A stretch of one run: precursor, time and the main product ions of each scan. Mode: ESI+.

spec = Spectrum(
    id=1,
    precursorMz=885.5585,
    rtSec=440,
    peaks=[(277.2025,12),(437.1928,23),(453.3596,16),(515.2407,19),(547.2698,30),(575.2632,116),(576.2665,47),(592.2686,11),(593.2717,25),(671.4879,12),(731.4792,14),(825.5323,40),(826.5444,15),(827.5520,10),(881.6152,63),(882.6182,123),(883.6318,119),(885.5571,999)]
)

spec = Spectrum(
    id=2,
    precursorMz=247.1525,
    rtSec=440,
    peaks=[(107.0329,30),(124.0618,999),(125.0638,55),(148.0645,265),(165.0908,117),(189.0925,29)]
)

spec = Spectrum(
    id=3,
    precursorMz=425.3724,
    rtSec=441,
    peaks=[(95.0563,153),(107.0587,205),(109.0741,278),(119.0593,155),(121.0749,225),(133.0777,145),(135.0927,206),(149.0733,203),(149.1090,140),(161.1105,143),(163.0892,155),(165.0700,999),(177.0707,144),(189.1448,147),(191.0882,143),(205.1051,158),(423.3597,241),(425.3715,315)]
)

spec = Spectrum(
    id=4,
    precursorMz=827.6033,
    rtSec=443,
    peaks=[(135.0963,15),(183.1179,14),(319.2125,67),(361.1885,14),(491.3705,30),(529.3493,96),(530.3510,36),(531.3633,126),(532.3660,38),(533.3701,15),(653.4770,16),(655.4914,62),(656.4993,28),(657.5060,39),(658.5089,15),(824.5922,21),(825.5873,246),(827.6024,999)]
)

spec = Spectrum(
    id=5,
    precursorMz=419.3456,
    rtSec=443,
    peaks=[(79.0232,23),(81.0378,23),(93.0402,22),(95.0550,50),(105.0389,35),(109.0754,46),(111.0891,31),(114.1013,34),(123.0918,41),(124.0494,31),(125.0352,90),(141.0320,28),(153.0323,999),(154.0372,54),(189.1475,23),(365.3081,39),(416.4208,43),(419.3416,133)]
)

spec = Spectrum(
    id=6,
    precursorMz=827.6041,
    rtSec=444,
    peaks=[(184.0537,17),(277.2001,16),(279.2177,13),(319.2130,60),(320.2156,23),(467.3591,13),(529.3456,87),(530.3547,32),(531.3651,56),(532.3674,24),(650.6492,14),(653.4832,17),(655.4928,56),(656.4963,24),(657.4894,22),(824.5837,28),(825.5861,348),(827.6031,999)]
)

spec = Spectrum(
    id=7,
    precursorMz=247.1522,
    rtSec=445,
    peaks=[(83.0281,45),(107.0308,49),(124.0610,999),(125.0641,102),(148.0636,226),(165.0911,86),(189.0925,50)]
)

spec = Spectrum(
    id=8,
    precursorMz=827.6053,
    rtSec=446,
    peaks=[(163.0879,18),(279.2203,23),(319.2131,79),(529.3503,186),(530.3517,43),(531.3666,75),(653.4778,33),(655.4919,81),(656.5023,22),(677.4684,18),(715.4756,17),(824.5765,56),(825.5889,755),(827.6026,999)]
)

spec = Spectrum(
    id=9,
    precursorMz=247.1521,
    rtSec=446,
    peaks=[(107.0319,73),(124.0612,999),(125.0635,87),(148.0634,223),(149.0707,32),(165.0930,112)]
)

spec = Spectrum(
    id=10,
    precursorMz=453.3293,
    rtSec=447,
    peaks=[(95.0561,67),(109.0731,41),(111.0896,39),(121.0745,50),(125.1077,32),(137.1073,27),(149.1074,36),(187.0174,999),(188.0203,101),(205.0272,56),(410.3376,24),(411.3582,44),(450.3712,38),(450.4042,72),(451.2571,33),(451.3538,30),(451.4014,48),(453.3264,113)]
)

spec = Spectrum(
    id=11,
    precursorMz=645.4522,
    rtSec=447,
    peaks=[(153.0660,20),(181.0641,18),(193.1017,28),(235.0788,531),(236.0839,106),(244.1418,20),(249.0972,24),(331.1782,20),(335.2104,58),(377.3169,24),(411.3513,37),(519.3603,20),(625.5063,24),(642.4962,47),(642.5890,31),(643.4772,105),(643.5673,50),(645.4498,999)]
)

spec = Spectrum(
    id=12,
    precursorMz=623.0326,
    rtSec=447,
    peaks=[(287.9381,49),(289.9319,83),(331.9436,101),(351.9513,70),(353.9479,47),(393.9637,217),(413.9697,160),(415.9674,137),(455.9831,204),(457.9796,75),(475.9905,204),(477.9838,344),(478.9864,50),(540.0045,912),(541.0067,92),(558.0148,327),(621.4476,146),(623.0308,999)]
)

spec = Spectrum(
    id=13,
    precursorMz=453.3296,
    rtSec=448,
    peaks=[(81.0397,90),(83.0535,47),(95.0557,131),(121.0780,41),(123.0920,73),(135.0936,58),(163.1272,62),(172.0917,44),(179.0487,48),(187.0167,999),(188.0219,133),(205.0295,64),(219.0817,65),(411.3662,50),(450.3940,120),(451.2604,116),(451.3968,65),(453.3306,131)]
)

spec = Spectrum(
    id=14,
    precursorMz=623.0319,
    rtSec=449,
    peaks=[(289.9306,68),(291.9283,54),(331.9437,106),(351.9510,101),(353.9451,45),(393.9634,199),(413.9709,139),(415.9666,140),(455.9805,169),(457.9774,67),(475.9897,204),(477.9846,374),(478.9833,43),(540.0042,926),(541.0078,93),(558.0146,331),(621.4525,65),(623.0324,999)]
)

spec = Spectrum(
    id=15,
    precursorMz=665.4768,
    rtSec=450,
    peaks=[(109.0729,48),(191.0859,149),(203.1227,49),(204.0938,59),(235.0774,67),(253.0956,44),(352.3820,37),(355.2246,39),(383.2334,98),(411.3531,42),(491.3683,71),(495.2665,78),(551.3235,53),(607.3971,43),(662.5038,310),(663.3769,39),(663.4626,479),(665.4771,999)]
)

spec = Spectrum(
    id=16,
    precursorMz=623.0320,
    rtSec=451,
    peaks=[(125.9656,54),(287.9341,54),(289.9318,87),(331.9438,123),(333.9413,53),(351.9516,99),(393.9637,248),(413.9707,157),(415.9674,138),(455.9830,172),(457.9763,59),(475.9911,260),(477.9850,418),(478.9864,53),(540.0037,993),(541.0071,96),(558.0156,321),(623.0312,999)]
)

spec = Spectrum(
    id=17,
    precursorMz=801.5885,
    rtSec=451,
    peaks=[(184.0519,52),(333.1978,33),(335.2095,97),(489.3501,37),(507.3634,31),(543.3351,37),(545.3461,67),(546.3458,30),(627.4598,48),(629.4803,74),(630.4757,33),(673.4666,117),(674.4728,67),(687.4865,111),(688.4792,43),(798.5686,64),(799.5730,734),(801.5897,999)]
)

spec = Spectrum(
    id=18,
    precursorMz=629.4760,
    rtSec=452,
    peaks=[(111.0916,14),(299.0464,16),(313.2649,19),(317.1985,113),(318.2016,42),(319.2109,22),(355.0620,22),(365.3099,13),(373.2294,40),(375.2408,21),(433.3206,22),(557.4910,13),(595.5073,14),(626.4454,35),(626.5872,16),(627.4683,64),(627.5007,86),(629.4744,999)]
)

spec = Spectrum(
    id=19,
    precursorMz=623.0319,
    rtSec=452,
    peaks=[(289.9315,66),(290.9132,43),(331.9454,121),(351.9524,91),(353.9456,44),(393.9645,198),(395.9599,54),(413.9708,131),(415.9650,132),(455.9826,218),(457.9798,65),(475.9892,202),(477.9863,323),(478.9882,44),(540.0045,867),(541.0072,110),(558.0154,367),(623.0314,999)]
)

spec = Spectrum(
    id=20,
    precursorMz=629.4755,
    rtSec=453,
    peaks=[(95.0559,27),(109.0723,15),(207.0826,21),(284.9998,17),(313.2624,20),(317.1984,146),(318.2012,29),(319.2132,15),(355.0643,30),(359.0176,16),(373.2278,60),(375.2449,19),(411.3618,16),(412.3614,21),(626.4856,21),(627.4959,95),(627.5859,16),(629.4758,999)]
)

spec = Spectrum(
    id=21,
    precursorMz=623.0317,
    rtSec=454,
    peaks=[(125.9660,55),(287.9355,52),(331.9432,145),(351.9515,97),(352.9361,49),(353.9451,51),(393.9637,223),(413.9717,148),(415.9644,157),(455.9830,203),(457.9789,53),(475.9896,219),(477.9854,355),(478.9864,54),(540.0035,957),(541.0064,108),(558.0150,314),(623.0322,999)]
)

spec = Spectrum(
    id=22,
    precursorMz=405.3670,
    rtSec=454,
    peaks=[(91.0243,65),(93.0404,241),(95.0561,164),(109.0733,75),(111.0521,296),(137.0345,95),(139.0523,621),(140.0574,83),(153.0687,368),(167.0868,164),(181.1019,162),(195.1195,182),(209.1372,144),(223.1528,160),(265.2039,114),(279.2218,82),(293.2359,76),(405.3663,999)]
)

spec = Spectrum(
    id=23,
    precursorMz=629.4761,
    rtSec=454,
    peaks=[(107.0572,10),(149.1092,10),(181.0690,9),(223.0466,14),(285.0017,9),(313.2635,37),(314.2685,10),(317.1991,147),(318.1974,19),(319.2129,8),(355.0604,15),(356.0618,12),(373.2263,58),(374.2298,21),(412.3519,12),(626.4915,14),(627.4963,100),(629.4761,999)]
)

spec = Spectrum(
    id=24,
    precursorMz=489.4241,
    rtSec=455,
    peaks=[(95.0574,9),(121.0754,12),(123.0908,9),(133.0775,10),(180.1537,19),(225.1632,12),(411.3589,10),(447.3665,8),(450.3786,8),(453.3867,9),(470.4101,8),(486.3916,18),(486.4911,9),(487.4088,301),(489.4245,999)]
)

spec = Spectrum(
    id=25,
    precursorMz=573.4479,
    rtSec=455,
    peaks=[(133.0757,22),(135.0920,22),(154.0987,26),(157.0814,19),(159.0944,26),(195.0805,25),(299.1918,23),(317.1985,641),(318.2016,120),(411.3542,120),(412.3604,27),(428.3864,24),(446.3928,39),(473.3554,40),(570.4883,40),(570.5635,28),(571.4357,92),(573.4493,999)]
)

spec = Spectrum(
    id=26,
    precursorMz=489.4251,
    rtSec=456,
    peaks=[(109.0745,10),(180.1544,27),(208.1888,15),(221.0633,8),(225.1705,11),(445.3370,9),(487.4072,384),(489.4234,999)]
)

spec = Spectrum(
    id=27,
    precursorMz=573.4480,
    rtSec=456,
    peaks=[(95.0576,19),(97.0716,21),(135.0909,20),(147.0947,21),(295.0975,17),(317.1979,577),(318.2012,105),(319.2095,19),(393.3488,21),(410.3819,17),(411.3566,95),(428.3793,22),(446.3924,34),(473.3553,50),(570.4432,26),(570.5216,31),(571.4636,82),(573.4487,999)]
)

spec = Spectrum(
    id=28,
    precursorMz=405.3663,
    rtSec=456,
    peaks=[(93.0399,179),(95.0557,143),(97.0709,85),(111.0525,249),(139.0517,750),(153.0690,379),(167.0854,351),(181.1020,267),(195.1171,172),(209.1366,60),(223.1537,150),(237.1674,57),(251.1861,89),(265.2058,96),(280.2288,52),(358.3400,61),(387.3562,61),(405.3672,999)]
)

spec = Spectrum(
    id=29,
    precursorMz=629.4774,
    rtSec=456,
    peaks=[(81.0405,13),(124.0616,14),(149.1109,18),(313.2581,38),(314.2688,14),(317.1966,203),(318.2060,26),(319.2143,28),(355.0577,34),(356.0650,12),(373.2258,110),(374.2315,22),(375.2361,20),(411.3590,27),(626.4846,18),(626.5560,16),(627.4943,164),(629.4748,999)]
)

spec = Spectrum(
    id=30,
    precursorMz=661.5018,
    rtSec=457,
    peaks=[(109.0733,24),(191.0913,18),(193.1002,31),(195.0797,17),(235.0786,44),(237.0940,20),(249.0966,18),(349.2259,105),(350.2312,26),(383.2349,18),(405.2550,52),(491.3710,14),(507.3631,50),(549.3342,13),(631.4979,17),(658.5054,40),(659.4680,65),(661.5021,999)]
)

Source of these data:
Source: Trachymyrmex septentrionalis and its fungal garden
MS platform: impact HD
Study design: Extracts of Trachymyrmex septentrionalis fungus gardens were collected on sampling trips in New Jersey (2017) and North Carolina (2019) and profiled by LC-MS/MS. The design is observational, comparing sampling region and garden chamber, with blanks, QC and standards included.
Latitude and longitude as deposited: 39.72 N, 74.69 W
Chamber: top
Extract: dichloromethane:methanol 2:1
Material: fungus garden
Title: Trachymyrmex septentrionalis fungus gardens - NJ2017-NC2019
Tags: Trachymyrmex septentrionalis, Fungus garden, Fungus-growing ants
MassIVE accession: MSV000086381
